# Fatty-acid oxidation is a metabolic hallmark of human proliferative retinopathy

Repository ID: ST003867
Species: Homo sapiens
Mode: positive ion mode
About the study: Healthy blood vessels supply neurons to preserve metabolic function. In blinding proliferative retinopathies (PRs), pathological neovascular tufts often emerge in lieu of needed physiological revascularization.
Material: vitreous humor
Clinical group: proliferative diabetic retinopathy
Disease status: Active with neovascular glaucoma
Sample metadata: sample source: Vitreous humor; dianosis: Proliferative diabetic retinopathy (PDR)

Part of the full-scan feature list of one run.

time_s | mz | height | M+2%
160 | 172.146 | 1.2e5 | -
161 | 173.165 | 1.3e5 | -
161 | 321.120 | 9.7e4 | -
161 | 99.055 | 9.2e4 | -
162 | 228.196 | 1.7e6 | -
162 | 216.196 | 2.4e5 | -
162 | 337.105 | 4.0e5 | -
162 | 172.956 | 1.9e5 | -
162 | 288.253 | 9.8e4 | -
162 | 215.089 | 9.1e4 | -
162 | 214.095 | 9.0e4 | -
163 | 188.128 | 4.8e5 | -
163 | 298.274 | 2.5e5 | -
163 | 273.168 | 6.1e5 | -
163 | 152.107 | 3.5e5 | -
163 | 144.102 | 1.9e5 | -
163 | 242.126 | 1.7e5 | -
163 | 316.285 | 1.5e5 | -
163 | 213.160 | 1.2e5 | -
164 | 125.096 | 3.2e5 | -
164 | 547.054 | 3.0e5 | -
164 | 199.168 | 1.8e5 | -
164 | 245.174 | 1.6e5 | -
164 | 558.093 | 1.5e5 | -
164 | 589.228 | 1.3e5 | -
165 | 142.123 | 7.3e5 | -
165 | 389.012 | 4.1e5 | -
165 | 221.003 | 1.7e5 | -
165 | 471.379 | 1.2e5 | -
165 | 124.112 | 2.9e5 | -
165 | 276.999 | 2.5e5 | -
165 | 388.048 | 2.4e5 | -
165 | 348.056 | 1.8e5 | -
165 | 282.142 | 1.0e5 | -
166 | 148.068 | 1.9e5 | -
166 | 203.106 | 1.3e5 | -
166 | 145.101 | 9.6e4 | -
166 | 237.006 | 5.9e5 | -
166 | 87.044 | 2.4e5 | -
166 | 176.107 | 2.1e5 | -
166 | 105.070 | 1.9e5 | -
166 | 94.065 | 1.1e5 | -
166 | 399.347 | 9.2e4 | -
167 | 188.092 | 3.2e5 | -
167 | 255.017 | 2.2e5 | -
167 | 149.027 | 1.8e5 | -
167 | 103.039 | 1.4e5 | -
167 | 81.033 | 9.9e4 | -
167 | 111.044 | 1.4e6 | -
167 | 83.049 | 7.8e5 | -
167 | 85.028 | 7.0e5 | -
167 | 125.071 | 1.9e5 | -
167 | 91.054 | 1.6e5 | -
167 | 173.096 | 1.6e5 | -
167 | 132.081 | 1.4e5 | -
167 | 210.061 | 1.3e5 | -
168 | 344.207 | 1.2e6 | -
168 | 281.138 | 5.8e5 | -
168 | 120.089 | 2.3e5 | -
168 | 99.044 | 2.2e5 | -
168 | 296.098 | 1.5e5 | -
168 | 271.045 | 1.2e5 | -
168 | 542.099 | 1.2e6 | -
168 | 384.077 | 1.1e6 | -
168 | 396.114 | 4.3e5 | -
168 | 540.083 | 4.1e5 | -
168 | 348.056 | 3.9e5 | -
168 | 251.185 | 3.5e5 | 13
168 | 330.045 | 1.9e5 | -
168 | 383.093 | 1.9e5 | -
168 | 333.045 | 1.5e5 | -
168 | 179.128 | 1.3e5 | -
169 | 117.091 | 2.7e5 | -
169 | 247.045 | 2.1e5 | -
169 | 310.113 | 2.0e5 | -
169 | 225.168 | 9.0e4 | -
169 | 91.039 | 2.4e5 | -
169 | 159.030 | 1.6e5 | -
170 | 265.055 | 7.2e5 | -
170 | 308.043 | 1.3e5 | -
170 | 342.049 | 1.1e5 | -
170 | 496.421 | 9.0e4 | -
173 | 211.082 | 1.5e5 | -
173 | 123.079 | 5.3e5 | -
173 | 81.045 | 2.1e5 | -
174 | 234.097 | 1.4e5 | -
174 | 468.389 | 1.1e5 | -
174 | 245.095 | 1.0e5 | -
175 | 193.143 | 4.4e5 | -
175 | 156.102 | 1.6e5 | -
175 | 234.134 | 1.1e5 | -
175 | 214.084 | 1.0e5 | -
176 | 366.067 | 7.9e5 | -
176 | 542.099 | 6.8e5 | -
176 | 183.042 | 3.5e5 | -
176 | 414.070 | 9.4e4 | -
176 | 340.106 | 1.1e5 | -
176 | 214.095 | 9.0e4 | -
177 | 295.048 | 4.5e5 | -
177 | 197.988 | 3.6e5 | -
177 | 153.003 | 1.5e5 | -
177 | 190.126 | 1.1e5 | -
177 | 127.050 | 1.3e6 | -
177 | 200.988 | 3.1e5 | -
178 | 415.316 | 1.1e5 | -
178 | 195.088 | 1.0e6 | -
178 | 181.053 | 7.1e5 | -
179 | 199.063 | 3.0e5 | -
180 | 192.032 | 4.1e5 | -
180 | 152.005 | 2.3e5 | -
180 | 191.055 | 9.4e4 | -
181 | 301.004 | 2.9e5 | -
182 | 542.099 | 3.5e5 | -
182 | 195.032 | 1.1e5 | -
182 | 414.193 | 9.1e4 | -
183 | 372.129 | 7.1e5 | -
183 | 259.092 | 2.5e5 | -
184 | 315.144 | 3.5e5 | -
184 | 133.065 | 2.8e5 | -
184 | 297.133 | 3.4e5 | -
184 | 173.044 | 9.2e4 | -
185 | 127.050 | 1.3e6 | -
185 | 120.011 | 4.9e5 | -
185 | 85.076 | 4.5e5 | -
185 | 224.030 | 1.2e5 | -
185 | 228.983 | 1.2e5 | -
185 | 277.118 | 2.4e5 | -
185 | 152.009 | 1.5e5 | -
185 | 220.112 | 1.3e5 | -
185 | 165.112 | 1.1e5 | -
186 | 197.128 | 4.3e5 | -
186 | 200.092 | 1.1e5 | -
188 | 202.107 | 6.8e5 | -
188 | 184.097 | 2.2e5 | -
189 | 366.067 | 1.1e6 | -
189 | 542.099 | 9.5e5 | -
189 | 384.077 | 5.1e5 | -
189 | 351.056 | 2.3e5 | -
189 | 396.114 | 2.1e5 | -
189 | 90.055 | 1.7e5 | -
189 | 220.122 | 9.7e4 | -
190 | 220.123 | 1.4e5 | -
190 | 220.113 | 1.3e5 | -
190 | 154.061 | 1.2e5 | -
190 | 220.113 | 1.0e5 | -
191 | 366.067 | 1.2e6 | -
191 | 123.079 | 4.2e5 | -
191 | 123.080 | 1.5e5 | -
192 | 245.077 | 1.3e6 | -
192 | 85.076 | 4.2e5 | -
192 | 211.144 | 2.3e5 | -
193 | 259.189 | 6.1e5 | -
193 | 133.049 | 3.7e5 | -
193 | 88.039 | 1.1e5 | -
193 | 216.147 | 1.2e5 | -
194 | 114.032 | 1.4e5 | -
194 | 246.080 | 1.2e5 | -
195 | 194.048 | 5.4e5 | -
195 | 366.067 | 4.0e5 | -
195 | 130.050 | 3.7e5 | -
195 | 194.102 | 1.0e5 | -
196 | 97.028 | 1.0e5 | -
196 | 132.102 | 1.0e5 | -
196 | 153.003 | 8.9e4 | -
197 | 166.053 | 1.3e5 | -
198 | 299.269 | 1.5e5 | -
198 | 214.084 | 9.0e4 | -
199 | 152.065 | 2.1e5 | -
199 | 174.136 | 1.8e5 | -
199 | 318.136 | 1.6e5 | -
199 | 285.254 | 9.4e4 | -
200 | 128.071 | 1.0e5 | -
201 | 150.068 | 6.7e5 | -
201 | 85.076 | 3.5e5 | -
201 | 130.086 | 2.8e5 | -
201 | 170.096 | 1.4e5 | -
201 | 110.071 | 9.3e4 | -
201 | 140.996 | 1.5e5 | -
201 | 123.080 | 1.2e5 | -
203 | 182.069 | 1.5e5 | -
203 | 139.988 | 3.0e5 | -
204 | 143.959 | 1.5e5 | -
204 | 542.099 | 1.2e6 | -
204 | 415.211 | 1.2e6 | -
204 | 384.077 | 4.8e5 | -
204 | 339.345 | 2.2e5 | -
204 | 174.040 | 1.6e5 | -
205 | 111.020 | 4.9e5 | -
206 | 292.083 | 3.3e5 | -
206 | 166.086 | 9.4e4 | -
206 | 275.057 | 1.2e6 | -
206 | 203.036 | 3.5e5 | -
207 | 167.056 | 9.4e5 | -
207 | 142.086 | 1.9e5 | -
207 | 123.080 | 1.1e5 | -
207 | 274.061 | 2.9e5 | -
207 | 399.022 | 1.4e5 | -
208 | 184.986 | 5.5e5 | -
208 | 85.076 | 1.6e5 | -
208 | 141.983 | 1.1e5 | -
208 | 366.067 | 2.6e5 | -
208 | 308.078 | 1.9e5 | -
208 | 276.060 | 1.1e5 | -
208 | 412.052 | 1.1e5 | -
210 | 112.018 | 1.9e5 | -
210 | 99.512 | 1.4e5 | -
210 | 321.044 | 1.0e5 | -
210 | 190.053 | 9.8e4 | -
211 | 144.065 | 3.3e5 | -
211 | 186.981 | 2.1e5 | -
211 | 192.102 | 9.1e4 | -
211 | 208.064 | 4.0e5 | -
211 | 366.067 | 2.1e5 | -
211 | 174.957 | 1.1e5 | -
211 | 214.084 | 9.5e4 | -
212 | 512.416 | 1.2e5 | -
212 | 238.107 | 2.0e5 | -
213 | 86.060 | 4.0e5 | -
213 | 231.067 | 1.1e5 | -
213 | 123.080 | 1.1e5 | -
213 | 266.104 | 7.3e5 | -
213 | 192.069 | 1.1e5 | -
213 | 182.081 | 9.2e4 | -
214 | 228.196 | 1.5e6 | -
214 | 366.067 | 5.1e5 | -
214 | 344.114 | 1.2e5 | -
214 | 345.110 | 4.2e5 | -
215 | 254.102 | 1.6e5 | -
215 | 146.081 | 1.6e5 | -
216 | 265.108 | 1.7e5 | -
217 | 368.082 | 1.1e6 | -
217 | 74.060 | 9.8e5 | -
217 | 366.067 | 5.3e5 | -
218 | 257.222 | 1.7e5 | -
218 | 112.076 | 1.2e5 | -
218 | 114.055 | 2.0e5 | -
218 | 156.102 | 1.8e5 | -
221 | 324.146 | 4.2e5 | -
221 | 197.128 | 3.3e5 | -
221 | 323.150 | 1.2e5 | -
222 | 368.082 | 4.3e5 | -
222 | 133.049 | 4.1e5 | -
222 | 156.077 | 1.6e5 | -
222 | 351.066 | 1.1e5 | -
222 | 229.082 | 5.0e5 | -
222 | 211.071 | 2.6e5 | -
222 | 157.061 | 1.9e5 | -
222 | 208.099 | 1.5e5 | -
224 | 167.056 | 9.7e5 | -
224 | 248.096 | 1.9e5 | -
226 | 366.067 | 3.1e5 | -
227 | 263.076 | 1.6e5 | -
228 | 116.071 | 1.2e5 | -
229 | 153.041 | 5.0e5 | -
229 | 415.212 | 1.4e6 | -
229 | 460.269 | 2.3e5 | -
229 | 129.066 | 1.8e5 | -
229 | 637.306 | 1.1e5 | -
229 | 214.085 | 1.1e5 | -
230 | 366.067 | 1.4e6 | -
230 | 368.082 | 7.8e5 | -
230 | 123.080 | 2.1e5 | -
230 | 542.099 | 1.5e5 | -
230 | 482.405 | 1.5e5 | -
231 | 540.447 | 9.8e4 | -
231 | 124.087 | 1.2e6 | -
232 | 296.115 | 4.1e5 | -
232 | 245.983 | 1.6e5 | -
232 | 217.988 | 1.0e5 | -
232 | 123.055 | 1.1e6 | -
232 | 90.055 | 6.1e5 | -
232 | 169.097 | 2.9e5 | -
232 | 302.071 | 2.4e5 | -
232 | 295.118 | 1.1e5 | -
233 | 132.065 | 2.8e5 | -
233 | 540.083 | 2.8e5 | -
233 | 384.077 | 1.3e5 | -
233 | 341.305 | 9.0e4 | -
234 | 526.431 | 1.8e5 | -
235 | 241.093 | 2.6e5 | -
235 | 340.047 | 2.5e5 | -
236 | 206.139 | 1.9e5 | -
237 | 173.078 | 2.9e5 | -
237 | 556.442 | 1.4e5 | -
238 | 89.060 | 9.5e5 | -
239 | 133.086 | 3.5e5 | -
240 | 185.128 | 1.4e5 | -
240 | 130.086 | 3.1e5 | -
240 | 168.123 | 2.6e5 | -
241 | 250.093 | 2.1e5 | -
242 | 151.168 | 6.7e5 | -
243 | 366.067 | 1.7e6 | -
243 | 368.082 | 1.1e6 | -
243 | 162.076 | 3.8e5 | -
243 | 384.077 | 2.8e5 | -
243 | 146.063 | 1.7e6 | 4
244 | 446.054 | 1.7e5 | -
244 | 129.037 | 1.4e5 | -
244 | 257.955 | 1.1e5 | -
244 | 147.065 | 9.1e4 | -
246 | 341.997 | 2.9e5 | -
246 | 444.057 | 1.5e5 | -
246 | 349.050 | 1.1e5 | -
246 | 338.050 | 3.0e5 | -
246 | 86.060 | 2.4e5 | -
246 | 288.950 | 1.2e5 | -
246 | 342.044 | 1.2e5 | -
247 | 169.061 | 1.4e5 | -
247 | 264.020 | 9.1e4 | -
247 | 146.060 | 3.9e5 | -
247 | 584.473 | 1.1e5 | -
248 | 245.070 | 1.1e5 | -
248 | 214.084 | 1.0e5 | -
248 | 209.050 | 9.6e4 | -
248 | 245.082 | 9.6e4 | -
248 | 139.050 | 1.1e6 | -
249 | 133.061 | 1.1e5 | -
249 | 211.060 | 1.1e5 | -
249 | 368.082 | 1.2e6 | -
249 | 570.458 | 1.7e5 | -
249 | 542.099 | 1.3e5 | -
250 | 121.040 | 1.2e6 | -
250 | 156.048 | 2.8e5 | -
251 | 199.108 | 2.5e5 | -
251 | 115.050 | 2.1e5 | -
251 | 245.072 | 1.2e5 | -
251 | 285.047 | 1.0e5 | -
251 | 245.083 | 1.4e5 | -
251 | 209.061 | 9.7e4 | -
252 | 144.065 | 1.1e6 | -
252 | 227.066 | 4.8e5 | -
252 | 267.059 | 1.2e6 | -
252 | 125.035 | 4.4e5 | -
252 | 177.043 | 1.4e5 | -
252 | 448.051 | 1.2e5 | -
252 | 628.499 | 1.1e5 | -
252 | 210.053 | 1.0e5 | -
253 | 259.092 | 6.1e5 | -
253 | 204.087 | 4.3e5 | -
253 | 223.071 | 3.5e5 | -
253 | 118.086 | 3.1e5 | -
253 | 614.484 | 1.9e5 | -
253 | 246.074 | 1.2e5 | -
253 | 191.045 | 7.6e5 | -
253 | 167.045 | 2.2e5 | -
253 | 193.061 | 1.4e5 | -
254 | 366.067 | 1.7e6 | -
254 | 338.342 | 1.0e6 | -
254 | 119.086 | 5.1e5 | -
254 | 460.269 | 2.5e5 | -
254 | 227.212 | 1.5e5 | -
254 | 540.083 | 1.4e5 | -
254 | 270.218 | 1.0e5 | -
254 | 151.050 | 8.9e4 | -
254 | 247.081 | 2.1e5 | -
254 | 600.468 | 1.8e5 | -
254 | 231.170 | 1.0e5 | -
255 | 209.050 | 1.0e5 | -
255 | 658.510 | 1.9e5 | -
255 | 336.053 | 1.6e5 | -
256 | 170.970 | 1.4e5 | -
256 | 384.077 | 6.2e5 | -
256 | 348.056 | 4.1e5 | -
256 | 542.099 | 3.6e5 | -
256 | 396.114 | 2.2e5 | -
256 | 330.045 | 2.2e5 | -
256 | 383.093 | 2.1e5 | -
256 | 540.083 | 1.8e5 | -
256 | 174.040 | 1.7e5 | -
256 | 214.084 | 1.5e5 | -
256 | 113.034 | 9.7e4 | -
256 | 279.123 | 9.0e4 | -
257 | 280.120 | 2.7e5 | -
257 | 152.071 | 2.3e5 | -
257 | 169.032 | 2.2e5 | -
257 | 171.040 | 1.7e5 | -
257 | 372.114 | 1.4e5 | -
257 | 279.053 | 9.8e4 | -
257 | 286.103 | 4.8e5 | -
257 | 286.076 | 3.5e5 | -
257 | 169.039 | 2.3e5 | -
257 | 314.091 | 1.5e5 | -
257 | 285.080 | 9.2e4 | -
258 | 112.050 | 6.9e5 | -
258 | 298.097 | 1.9e5 | -
258 | 210.062 | 6.8e5 | -
258 | 169.032 | 2.9e5 | -
258 | 214.085 | 2.1e5 | -
259 | 133.086 | 1.6e5 | -
259 | 144.102 | 5.7e5 | -
259 | 152.071 | 2.6e5 | -
259 | 114.066 | 1.7e5 | -
259 | 196.126 | 1.1e5 | -
260 | 195.113 | 1.5e6 | -
260 | 170.033 | 4.0e5 | -
260 | 126.091 | 1.7e5 | -
260 | 191.017 | 1.5e5 | -
260 | 184.046 | 1.5e5 | -
260 | 392.067 | 1.9e5 | -
261 | 141.041 | 3.6e5 | -
